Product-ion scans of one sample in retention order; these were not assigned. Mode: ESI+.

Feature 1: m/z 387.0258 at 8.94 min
mz,intensity
80.948,193
126.103,233
188.903,177
190.904,999
210.940,160
219.081,297
219.115,361
224.008,148
235.054,173
257.261,165
339.342,201
341.187,221
385.251,209
385.289,173

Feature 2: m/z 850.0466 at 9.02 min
mz,intensity
175.129,210
190.894,198
224.944,218
235.094,170
284.995,222
339.936,230
353.255,166
429.943,198
516.271,218
628.000,210
686.451,210
807.924,271
807.991,999
850.058,332

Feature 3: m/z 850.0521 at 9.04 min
mz,intensity
123.043,192
175.132,270
247.941,227
299.049,251
358.976,176
360.037,212
371.095,180
381.969,188
430.077,200
516.715,200
697.271,168
807.994,999
809.026,231
850.050,204

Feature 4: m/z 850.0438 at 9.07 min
mz,intensity
175.133,180
175.998,190
248.918,204
263.962,177
365.109,177
526.750,190
675.965,370
783.843,187
794.468,255
806.541,221
807.788,184
808.002,999
809.012,214
850.052,184

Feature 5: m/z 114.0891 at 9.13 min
mz,intensity
114.069,140
114.089,999

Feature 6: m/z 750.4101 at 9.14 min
mz,intensity
161.132,67
331.141,87
452.725,74
487.189,63
693.350,79
694.347,96
695.357,85
709.298,170
709.379,999
710.377,652
711.273,64
711.317,206
711.382,682
712.383,275

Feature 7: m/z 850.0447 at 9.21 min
mz,intensity
186.139,194
203.126,190
249.906,228
267.994,228
298.926,180
347.074,211
355.076,204
422.939,187
563.949,231
740.742,241
807.891,255
808.002,961
809.009,306
850.039,999

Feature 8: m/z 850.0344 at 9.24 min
mz,intensity
215.085,116
246.924,107
248.846,116
279.125,114
309.032,135
321.993,101
341.022,271
446.116,114
451.951,172
457.019,116
655.958,112
675.962,148
808.010,999
809.032,125

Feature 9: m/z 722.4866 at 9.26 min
mz,intensity
327.071,251
383.136,252
439.208,531
495.254,419
496.271,222
551.259,135
551.332,343
552.327,374
607.379,375
663.449,999
664.457,658
665.454,138
685.411,135
685.448,222

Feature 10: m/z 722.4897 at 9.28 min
mz,intensity
383.142,495
384.137,122
439.203,301
495.266,659
496.272,260
551.330,720
552.311,191
552.352,126
607.387,430
608.406,209
663.373,167
663.451,999
664.454,568
685.447,171

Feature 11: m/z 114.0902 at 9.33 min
mz,intensity
94.066,180
114.091,999

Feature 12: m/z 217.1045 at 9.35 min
mz,intensity
159.966,202
173.011,166
217.103,999

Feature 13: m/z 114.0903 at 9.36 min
mz,intensity
114.065,126
114.094,999

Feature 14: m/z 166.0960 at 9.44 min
mz,intensity
120.082,57
124.093,93
166.093,999

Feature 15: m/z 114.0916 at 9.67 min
mz,intensity
114.027,80
114.090,999
114.128,107

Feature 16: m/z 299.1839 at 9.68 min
mz,intensity
119.994,196
174.071,130
184.133,167
223.139,167
228.164,69
253.173,45
262.090,155
263.164,159
276.710,326
281.101,196
282.285,192
299.184,999

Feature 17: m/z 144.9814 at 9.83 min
mz,intensity
119.971,23
121.966,999
131.962,149
144.981,951

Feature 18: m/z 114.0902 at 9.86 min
mz,intensity
114.020,57
114.039,230
114.087,999

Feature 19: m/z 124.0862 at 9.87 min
mz,intensity
108.058,37
124.086,999

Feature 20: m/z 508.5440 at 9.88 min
mz,intensity
183.211,113
245.073,79
256.263,170
263.124,68
284.301,109
299.299,83
312.324,74
335.194,122
340.345,100
367.088,89
421.349,74
470.942,98
480.826,85
508.546,999

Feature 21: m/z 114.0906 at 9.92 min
mz,intensity
109.975,120
114.091,999

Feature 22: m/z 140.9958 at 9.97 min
mz,intensity
89.943,230
90.946,284
96.936,171
96.970,616
97.969,584
99.930,246
113.964,270
114.982,238
117.960,300
118.940,171
125.966,316
126.968,273
130.966,316
131.973,999

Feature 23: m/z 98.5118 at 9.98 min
mz,intensity
77.997,999
86.974,373
87.983,662
88.003,939
89.963,530
96.003,229

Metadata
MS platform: maXis
Study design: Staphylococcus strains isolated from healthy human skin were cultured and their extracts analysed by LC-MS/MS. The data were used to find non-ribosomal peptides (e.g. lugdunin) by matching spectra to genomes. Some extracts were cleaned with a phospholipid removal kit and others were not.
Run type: pooled QC
Dataset: Staphylococcus healthy skin isolates
Accession: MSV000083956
